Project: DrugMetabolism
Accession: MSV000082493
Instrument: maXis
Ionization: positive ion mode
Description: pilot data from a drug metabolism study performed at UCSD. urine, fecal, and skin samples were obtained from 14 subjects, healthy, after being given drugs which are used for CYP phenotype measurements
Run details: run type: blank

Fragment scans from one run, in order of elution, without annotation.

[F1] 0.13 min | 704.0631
```text
644.013:1.00
645.023:0.23
```

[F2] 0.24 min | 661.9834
```text
224.936:0.09
461.816:0.16
464.813:0.07
500.851:0.08
540.925:0.13
550.851:0.09
554.276:0.08
586.737:0.09
595.265:0.09
602.544:0.07
621.001:0.10
622.043:0.25
659.990:1.00
661.986:0.15
```

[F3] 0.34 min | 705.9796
```text
84.080:0.05
644.010:1.00
645.027:0.11
705.977:0.10
```

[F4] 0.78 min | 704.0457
```text
360.933:0.04
514.832:0.04
644.015:1.00
645.014:0.16
645.082:0.05
645.994:0.05
```

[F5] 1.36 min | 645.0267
```text
132.985:1.00
216.928:0.45
217.078:0.60
299.271:0.60
424.819:0.40
497.768:0.33
554.855:0.42
598.771:0.33
602.002:0.44
611.951:0.31
641.248:0.38
```

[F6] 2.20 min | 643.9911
```text
304.936:0.94
318.876:0.97
358.881:0.66
391.113:0.57
422.940:0.77
460.884:0.71
476.836:0.54
517.871:0.51
526.872:0.66
557.900:0.71
586.714:0.60
622.003:0.60
641.003:1.00
641.174:0.63
```

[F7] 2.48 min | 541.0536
```text
93.056:0.10
156.011:1.00
177.972:0.13
212.976:0.08
271.033:0.85
272.032:0.27
282.861:0.09
416.018:0.17
424.925:0.09
434.886:0.12
439.014:0.11
455.063:0.11
474.950:0.10
526.439:0.17
```

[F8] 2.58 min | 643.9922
```text
107.965:0.82
175.035:0.90
386.230:0.46
408.795:0.44
428.900:0.56
430.333:0.74
440.953:0.85
459.054:1.00
465.932:0.59
486.941:0.72
544.920:0.74
578.711:1.00
602.017:0.67
619.971:0.59
```

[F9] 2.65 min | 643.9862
```text
226.955:1.00
304.933:0.58
344.937:0.42
418.874:0.46
428.823:0.50
454.014:0.60
470.808:0.68
487.102:0.60
545.159:0.50
551.145:0.48
558.858:0.66
576.909:0.42
625.034:0.92
641.513:0.82
```

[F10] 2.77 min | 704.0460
```text
349.050:0.04
358.810:0.05
557.713:0.05
567.023:0.04
580.796:0.05
586.846:0.06
644.008:1.00
645.028:0.11
645.993:0.05
701.380:0.10
701.770:0.06
```

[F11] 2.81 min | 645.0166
```text
123.059:0.62
236.923:0.54
248.912:0.46
411.812:1.00
454.847:0.74
461.940:0.46
484.824:0.78
502.846:0.92
527.459:0.58
551.852:0.56
552.832:0.46
595.921:0.72
626.234:0.48
645.026:0.52
```

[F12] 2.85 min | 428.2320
```text
133.086:0.19
135.002:0.12
144.076:0.16
168.949:0.09
210.121:0.14
221.139:0.10
318.001:0.16
367.038:0.11
377.672:0.09
400.953:0.13
406.123:0.11
425.039:0.09
426.236:0.12
428.231:1.00
```

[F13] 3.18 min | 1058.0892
```text
86.094:0.25
136.076:0.55
138.055:0.30
204.086:1.00
274.091:0.50
366.136:0.46
788.836:0.23
855.874:0.27
964.287:0.26
967.410:0.26
988.966:0.22
1034.115:0.26
1054.011:0.22
1055.997:0.23
```

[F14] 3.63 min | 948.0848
```text
86.095:0.21
138.061:0.21
168.064:0.25
186.079:0.16
202.092:0.18
204.087:0.22
205.087:0.17
274.094:0.17
292.102:0.19
366.143:1.00
844.357:0.16
885.716:0.19
910.155:0.17
923.139:0.16
```

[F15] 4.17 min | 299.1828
```text
162.906:0.10
177.116:0.09
183.071:0.08
204.906:0.07
212.859:0.08
215.894:0.07
233.905:0.09
234.937:0.05
241.871:0.05
251.915:0.08
251.962:0.07
280.260:0.07
281.948:0.06
299.183:1.00
```

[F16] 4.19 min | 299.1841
```text
81.069:0.07
160.984:0.07
208.894:0.07
210.925:0.06
217.146:0.09
233.891:0.05
235.902:0.06
240.816:0.07
247.246:0.07
253.182:0.09
253.903:0.07
258.815:0.07
276.155:0.08
299.181:1.00
```

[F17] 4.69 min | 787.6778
```text
84.043:0.08
104.106:0.07
162.909:0.11
184.072:1.00
185.080:0.09
447.846:0.06
540.727:0.06
612.686:0.08
682.564:0.08
725.654:0.06
731.219:0.06
767.163:0.07
770.682:0.06
785.638:0.06
```

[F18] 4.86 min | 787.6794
```text
184.074:1.00
702.729:0.04
787.669:0.22
```

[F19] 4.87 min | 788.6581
```text
124.999:0.04
184.073:1.00
185.074:0.11
229.859:0.05
672.952:0.04
788.666:0.09
```

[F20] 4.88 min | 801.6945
```text
153.864:0.08
184.073:1.00
185.075:0.07
325.199:0.07
457.133:0.08
484.060:0.07
576.546:0.08
578.119:0.07
586.965:0.07
718.533:0.07
757.979:0.08
782.584:0.06
784.683:0.10
801.687:0.16
```

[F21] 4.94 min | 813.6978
```text
184.073:1.00
185.076:0.10
811.653:0.05
```

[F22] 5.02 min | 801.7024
```text
104.106:0.04
184.073:1.00
193.077:0.05
391.745:0.06
438.075:0.05
444.709:0.05
495.188:0.05
660.467:0.04
706.482:0.05
799.685:0.05
```

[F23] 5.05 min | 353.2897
```text
77.005:0.17
113.076:0.07
117.071:0.10
139.986:0.08
149.091:0.08
253.199:0.09
305.264:0.08
313.298:0.31
330.781:0.13
331.238:0.08
331.302:1.00
332.305:0.09
349.312:0.24
353.286:0.21
```

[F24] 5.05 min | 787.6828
```text
184.073:1.00
185.073:0.08
```

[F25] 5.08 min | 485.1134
```text
89.059:0.11
242.828:0.11
249.182:0.10
259.057:0.08
275.828:0.08
283.044:0.09
307.247:0.10
311.295:0.06
312.819:0.07
383.146:0.14
430.371:0.06
442.131:0.08
447.776:0.07
485.116:1.00
```

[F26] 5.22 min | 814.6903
```text
184.073:1.00
185.078:0.05
814.692:0.19
```

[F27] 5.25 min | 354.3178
```text
77.005:0.30
111.115:0.10
117.072:0.09
127.087:0.11
131.092:0.18
145.106:0.14
245.230:0.09
275.241:0.10
295.287:0.08
313.288:0.32
314.303:0.17
331.302:1.00
332.306:0.21
350.318:0.09
```

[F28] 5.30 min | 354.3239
```text
95.018:0.15
99.063:0.14
111.118:0.19
113.079:0.13
117.074:0.16
177.133:0.11
295.275:0.10
295.299:0.13
313.292:0.22
319.298:0.20
331.304:1.00
332.301:0.09
349.307:0.14
354.324:0.42
```

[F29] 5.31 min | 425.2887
```text
125.131:0.11
180.956:0.13
184.951:0.10
191.105:0.09
229.189:0.07
237.117:0.08
250.056:0.10
284.821:0.07
303.814:0.07
342.768:0.09
384.754:0.09
406.162:0.10
423.233:0.08
425.288:1.00
```

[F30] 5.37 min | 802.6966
```text
184.073:1.00
```

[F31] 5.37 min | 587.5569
```text
136.117:0.12
156.079:0.10
255.136:0.11
304.024:0.11
312.967:0.09
364.890:0.09
366.130:0.14
385.231:0.09
389.752:0.09
480.772:0.09
506.365:0.10
548.141:0.11
585.980:0.11
587.553:1.00
```

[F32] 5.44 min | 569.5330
```text
102.933:0.04
175.030:0.05
185.131:0.05
190.909:0.04
206.046:0.03
283.276:0.04
317.233:0.04
329.311:0.04
431.318:0.04
485.866:0.03
551.511:0.06
552.533:0.05
553.509:0.04
569.534:1.00
```

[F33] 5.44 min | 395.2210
```text
160.991:0.17
173.009:0.17
175.004:0.25
184.075:0.32
187.026:0.12
199.024:0.11
313.165:0.50
314.152:0.11
331.180:0.34
349.194:0.37
354.195:0.19
367.199:1.00
368.195:0.29
369.198:0.14
```

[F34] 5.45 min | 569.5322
```text
131.087:0.07
212.148:0.06
232.945:0.06
277.137:0.07
279.136:0.07
280.848:0.08
282.272:0.07
310.338:0.09
313.296:0.06
314.255:0.08
443.310:0.07
551.516:0.17
552.532:0.06
569.533:1.00
```

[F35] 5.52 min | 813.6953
```text
184.073:1.00
185.077:0.05
813.686:0.16
```

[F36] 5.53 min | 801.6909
```text
184.073:1.00
801.687:0.15
```

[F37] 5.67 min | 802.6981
```text
184.073:1.00
185.075:0.08
799.671:0.07
802.692:0.11
```

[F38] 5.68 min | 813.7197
```text
184.073:1.00
185.076:0.09
```

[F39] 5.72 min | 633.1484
```text
149.047:0.05
225.048:0.04
268.981:0.04
356.076:0.08
357.066:0.12
371.103:0.03
372.106:0.07
373.096:0.09
375.824:0.03
431.090:0.07
447.139:0.04
556.035:0.03
575.107:0.04
633.149:1.00
```

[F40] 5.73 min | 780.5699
```text
184.073:1.00
276.885:0.04
284.812:0.08
295.137:0.06
301.057:0.05
358.754:0.04
387.280:0.05
432.054:0.04
509.291:0.06
593.454:0.08
778.556:0.09
780.571:0.29
```

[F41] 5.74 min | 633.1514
```text
80.948:0.07
280.895:0.04
354.844:0.04
356.086:0.06
357.074:0.07
372.104:0.08
373.103:0.09
396.091:0.05
440.368:0.03
585.624:0.04
629.576:0.04
631.428:0.04
631.536:0.04
633.151:1.00
```

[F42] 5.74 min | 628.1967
```text
149.041:0.15
225.042:0.26
267.009:0.14
281.055:0.24
285.006:0.21
299.061:0.45
355.076:0.57
356.072:0.26
357.068:0.38
358.072:0.13
371.105:1.00
372.105:0.32
443.908:0.12
471.349:0.21
```

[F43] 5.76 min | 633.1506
```text
118.085:0.08
207.098:0.12
223.062:0.13
298.079:0.11
301.995:0.08
329.204:0.10
357.084:0.08
358.906:0.13
359.062:0.08
368.835:0.09
371.095:0.09
384.715:0.09
629.572:0.19
633.146:1.00
```

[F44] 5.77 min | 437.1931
```text
90.021:0.08
90.976:0.05
187.999:0.09
243.089:0.08
254.101:0.10
340.950:0.07
368.836:0.07
377.233:0.11
381.353:0.15
388.909:0.06
412.861:0.06
422.140:0.06
437.191:1.00
```

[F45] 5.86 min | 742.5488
```text
133.972:0.11
157.104:0.11
165.011:0.14
182.896:0.11
184.071:0.21
431.781:0.11
513.309:0.11
587.425:0.11
599.513:0.29
601.522:1.00
602.532:0.29
603.380:0.12
703.470:0.17
739.537:0.12
```

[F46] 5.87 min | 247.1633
```text
124.086:1.00
125.079:0.08
137.988:0.07
148.089:0.11
165.110:0.09
194.132:0.06
207.152:0.06
230.140:0.06
247.166:0.17
```

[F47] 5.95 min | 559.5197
```text
134.016:0.12
173.094:0.09
189.999:0.09
190.898:0.10
270.781:0.08
284.818:0.13
315.193:0.07
342.780:0.21
370.788:0.08
372.112:0.08
510.073:0.09
547.982:0.10
557.547:0.11
559.522:1.00
```

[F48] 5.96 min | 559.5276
```text
138.905:0.73
156.997:0.96
190.897:0.98
220.850:0.98
223.135:0.61
296.231:0.82
326.775:0.53
397.177:0.71
510.292:0.57
537.227:0.65
545.411:0.53
556.389:0.88
557.442:1.00
557.644:0.69
```

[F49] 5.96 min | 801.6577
```text
184.074:1.00
185.075:0.05
744.486:0.05
799.670:0.06
```

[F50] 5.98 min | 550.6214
```text
158.010:0.76
215.029:0.89
251.132:0.81
268.819:0.70
281.989:0.84
289.213:0.97
291.924:0.97
299.332:1.00
325.803:0.78
422.974:0.68
481.794:0.76
514.238:0.81
547.287:0.95
548.988:0.92
```

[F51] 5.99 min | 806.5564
```text
124.999:0.04
184.073:1.00
185.078:0.06
803.559:0.05
806.560:0.17
```

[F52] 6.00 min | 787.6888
```text
184.074:1.00
185.076:0.13
284.815:0.04
651.537:0.05
```

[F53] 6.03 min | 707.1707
```text
82.945:0.06
184.073:0.06
286.742:0.07
341.031:0.07
356.068:0.13
357.060:0.08
373.076:0.06
395.768:0.06
445.704:0.05
494.670:0.06
496.131:0.06
583.402:0.07
703.572:0.12
707.172:1.00
```

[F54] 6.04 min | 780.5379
```text
184.073:1.00
185.075:0.07
776.553:0.04
```

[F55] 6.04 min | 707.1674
```text
190.902:0.03
223.070:0.03
300.063:0.05
356.086:0.04
361.016:0.04
370.789:0.03
372.104:0.05
373.077:0.04
373.107:0.05
431.085:0.04
447.126:0.08
551.320:0.03
669.173:0.03
707.173:1.00
```

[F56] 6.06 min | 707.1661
```text
90.974:0.07
184.071:0.10
207.130:0.06
208.893:0.07
223.063:0.13
371.810:0.07
372.105:0.06
374.084:0.06
375.078:0.06
390.282:0.06
429.084:0.06
578.359:0.06
704.601:0.07
707.168:1.00
```

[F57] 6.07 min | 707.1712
```text
184.074:0.12
357.068:0.13
371.097:0.07
373.099:0.14
374.095:0.07
431.095:0.08
439.211:0.06
574.642:0.08
585.448:0.07
624.552:0.07
636.745:0.06
704.520:0.09
704.600:0.10
707.168:1.00
```

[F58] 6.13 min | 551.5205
```text
221.141:0.78
250.098:0.76
256.822:0.71
282.277:0.66
298.355:0.66
304.755:0.76
313.283:0.90
326.724:0.83
365.322:0.88
373.068:0.71
391.826:1.00
494.974:0.95
508.798:0.88
514.193:0.76
```

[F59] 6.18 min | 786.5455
```text
124.084:0.04
184.074:1.00
185.075:0.14
222.994:0.06
284.816:0.10
452.728:0.05
555.161:0.05
648.638:0.04
727.466:0.04
782.568:0.20
783.166:0.05
784.575:0.07
```

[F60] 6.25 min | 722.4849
```text
119.086:0.06
135.116:0.05
197.132:0.05
361.272:0.06
362.271:0.05
388.772:0.05
437.193:0.07
551.334:0.08
583.500:0.07
607.384:0.11
663.452:0.26
664.468:0.06
685.438:1.00
686.440:0.26
```

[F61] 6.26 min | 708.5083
```text
237.162:0.13
284.817:0.21
370.745:0.14
380.313:0.12
383.132:0.24
388.751:0.15
495.266:0.45
551.333:0.16
553.336:0.13
607.378:0.18
608.403:0.26
663.459:1.00
664.452:0.46
708.518:0.40
```

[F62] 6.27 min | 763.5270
```text
101.072:1.00
184.071:0.37
190.902:0.09
245.165:0.11
385.270:0.19
462.851:0.09
474.832:0.08
608.403:0.15
664.454:0.08
691.736:0.10
705.602:0.08
760.515:0.09
761.522:0.09
761.583:0.11
```

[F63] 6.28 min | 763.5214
```text
101.070:1.00
102.073:0.08
102.122:0.08
164.007:0.08
165.094:0.15
184.075:0.38
233.220:0.08
284.818:0.08
289.220:0.12
429.157:0.08
541.188:0.08
577.428:0.07
616.131:0.08
760.436:0.08
```

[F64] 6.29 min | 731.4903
```text
109.060:0.07
130.920:0.07
184.074:0.23
194.899:0.06
306.142:0.09
330.094:0.10
665.516:0.07
669.485:0.07
685.428:0.11
686.442:0.60
687.441:1.00
688.440:0.19
689.441:0.09
729.162:0.07
```

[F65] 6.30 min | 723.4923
```text
495.265:0.05
551.326:0.06
607.391:0.06
663.451:0.15
664.459:0.05
685.438:1.00
686.440:0.38
687.448:0.07
```

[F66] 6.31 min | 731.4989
```text
184.074:0.18
258.888:0.06
388.820:0.11
396.146:0.07
400.711:0.09
467.056:0.07
575.443:0.06
685.436:0.06
686.438:0.82
687.364:0.10
687.449:1.00
688.440:0.22
727.588:0.07
727.975:0.09
```

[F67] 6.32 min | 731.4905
```text
184.074:0.24
206.136:0.08
261.025:0.08
306.807:0.08
312.794:0.07
339.153:0.09
380.724:0.08
397.237:0.09
480.977:0.09
686.363:0.08
686.432:0.74
687.439:1.00
688.436:0.26
689.443:0.09
```

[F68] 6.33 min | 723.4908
```text
495.267:0.05
607.394:0.07
663.455:0.15
664.458:0.05
685.437:1.00
686.439:0.33
687.446:0.05
```

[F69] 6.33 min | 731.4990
```text
184.072:0.34
205.198:0.08
358.310:0.07
358.813:0.08
404.820:0.07
489.676:0.08
534.447:0.08
563.454:0.07
590.928:0.10
643.425:0.07
647.630:0.11
686.439:0.87
687.441:1.00
688.444:0.40
```

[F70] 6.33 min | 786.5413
```text
123.088:0.05
124.085:0.40
126.068:0.04
126.096:0.04
184.074:1.00
185.065:0.04
190.911:0.05
279.240:0.06
495.263:0.06
607.396:0.11
663.460:0.06
664.472:0.05
783.571:0.05
```

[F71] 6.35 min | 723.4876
```text
607.379:0.05
663.450:0.10
685.436:1.00
686.438:0.29
687.438:0.07
```

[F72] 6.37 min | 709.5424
```text
229.065:0.12
242.848:0.14
327.085:0.11
373.237:0.12
495.267:0.14
551.321:0.21
552.327:0.21
607.393:0.40
608.385:0.29
609.395:0.14
663.455:1.00
664.462:0.55
665.459:0.39
707.166:0.13
```

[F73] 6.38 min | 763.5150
```text
100.108:0.18
101.070:1.00
184.077:0.23
185.074:0.12
307.160:0.13
326.988:0.12
341.290:0.14
352.961:0.11
366.772:0.15
403.897:0.12
476.168:0.14
535.238:0.11
738.948:0.14
759.744:0.12
```

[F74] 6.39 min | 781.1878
```text
184.073:0.51
185.075:0.07
223.072:0.07
301.062:0.04
342.766:0.05
343.009:0.06
344.768:0.07
355.069:0.05
371.100:0.09
372.104:0.09
373.097:0.04
374.093:0.04
445.125:0.07
781.188:1.00
```

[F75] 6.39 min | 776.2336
```text
184.073:1.00
223.066:0.64
266.996:0.26
285.013:0.24
299.064:0.25
355.069:0.41
356.069:0.56
357.066:0.24
371.098:0.54
372.103:0.58
429.086:0.28
445.125:0.23
729.478:0.21
772.532:0.25
```

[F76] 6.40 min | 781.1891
```text
124.087:0.08
184.074:0.82
281.048:0.07
299.068:0.08
355.066:0.08
356.069:0.08
371.103:0.11
372.102:0.14
373.098:0.12
445.126:0.09
446.125:0.15
503.104:0.07
778.540:0.16
781.185:1.00
```

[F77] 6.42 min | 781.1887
```text
80.949:0.06
124.086:0.07
178.967:0.04
184.073:0.68
190.902:0.04
300.073:0.05
343.017:0.05
371.107:0.10
372.104:0.15
430.093:0.07
432.081:0.06
777.539:0.06
778.523:0.10
781.189:1.00
```

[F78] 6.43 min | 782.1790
```text
123.094:0.05
183.068:0.05
184.074:1.00
185.073:0.09
186.082:0.05
252.875:0.05
300.074:0.07
301.060:0.05
314.057:0.05
356.075:0.05
393.185:0.05
780.065:0.05
780.551:0.21
782.187:0.39
```

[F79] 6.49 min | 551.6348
```text
142.944:0.13
144.934:0.11
160.948:0.10
197.035:0.10
218.914:0.12
227.206:0.13
319.142:0.10
341.963:0.14
346.172:0.10
381.297:0.10
409.185:0.14
460.197:0.12
466.683:0.14
551.635:1.00
```

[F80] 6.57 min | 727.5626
```text
119.082:0.12
157.098:0.13
175.144:0.12
184.074:0.16
273.067:0.10
284.829:0.10
299.183:0.11
361.276:0.25
390.276:0.12
585.517:0.10
685.439:1.00
686.438:0.44
687.457:0.12
712.953:0.10
```

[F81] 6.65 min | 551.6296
```text
144.966:0.10
148.985:0.10
216.936:0.10
283.280:0.10
296.254:0.08
298.342:0.20
344.816:0.08
346.985:0.09
365.335:0.15
385.751:0.09
385.973:0.09
403.277:0.11
455.344:0.08
551.631:1.00
```

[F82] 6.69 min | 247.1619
```text
80.948:0.12
116.972:0.06
124.086:1.00
125.092:0.14
127.076:0.07
204.934:0.05
```

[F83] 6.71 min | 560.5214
```text
80.946:0.22
97.062:0.21
107.967:0.23
233.123:0.21
233.918:0.27
273.108:0.21
274.270:0.26
282.277:0.22
291.692:0.24
336.339:0.23
346.928:0.24
392.339:0.27
482.676:0.24
560.529:1.00
```

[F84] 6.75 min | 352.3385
```text
75.025:0.22
89.064:0.09
145.109:0.10
175.009:0.08
181.120:0.10
236.012:0.11
251.183:0.08
287.280:0.08
309.296:0.13
312.315:0.11
329.323:1.00
330.325:0.22
349.249:0.08
352.342:0.32
```

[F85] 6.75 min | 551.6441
```text
107.059:0.52
125.042:0.75
142.936:0.75
191.116:1.00
198.868:0.55
229.940:0.52
284.857:0.50
309.241:0.50
309.946:0.62
500.709:0.79
511.418:0.59
536.500:0.87
549.327:0.79
549.489:0.61
```

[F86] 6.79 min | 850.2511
```text
223.060:0.40
281.049:0.33
284.818:0.24
299.060:0.27
355.070:1.00
356.073:0.48
357.064:0.31
358.066:0.22
359.026:0.86
371.103:0.86
429.085:0.44
445.121:0.80
446.120:0.45
850.250:0.30
```

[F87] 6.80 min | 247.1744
```text
80.947:0.13
97.077:0.08
124.049:0.15
124.085:1.00
125.088:0.07
133.974:0.09
148.088:0.05
163.961:0.09
165.114:0.09
181.979:0.07
189.116:0.06
206.142:0.05
212.877:0.06
```

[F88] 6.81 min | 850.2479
```text
223.062:0.37
281.049:0.26
299.060:0.26
300.068:0.23
301.054:0.17
355.071:0.58
371.100:1.00
372.096:0.21
373.106:0.24
389.113:0.17
429.094:0.20
445.121:0.32
446.123:0.23
503.099:0.26
```

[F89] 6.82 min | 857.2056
```text
215.142:0.09
299.073:0.11
302.052:0.09
302.850:0.08
343.048:0.10
348.878:0.10
355.067:0.09
516.661:0.08
522.969:0.08
561.475:0.09
613.667:0.10
725.697:0.09
855.207:1.00
857.204:0.59
```

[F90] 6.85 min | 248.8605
```text
80.946:0.27
124.087:1.00
125.089:0.20
128.967:0.07
165.112:0.05
247.167:0.07
```

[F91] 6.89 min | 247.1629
```text
80.947:0.15
124.086:1.00
125.091:0.09
126.014:0.05
187.993:0.04
206.074:0.04
```
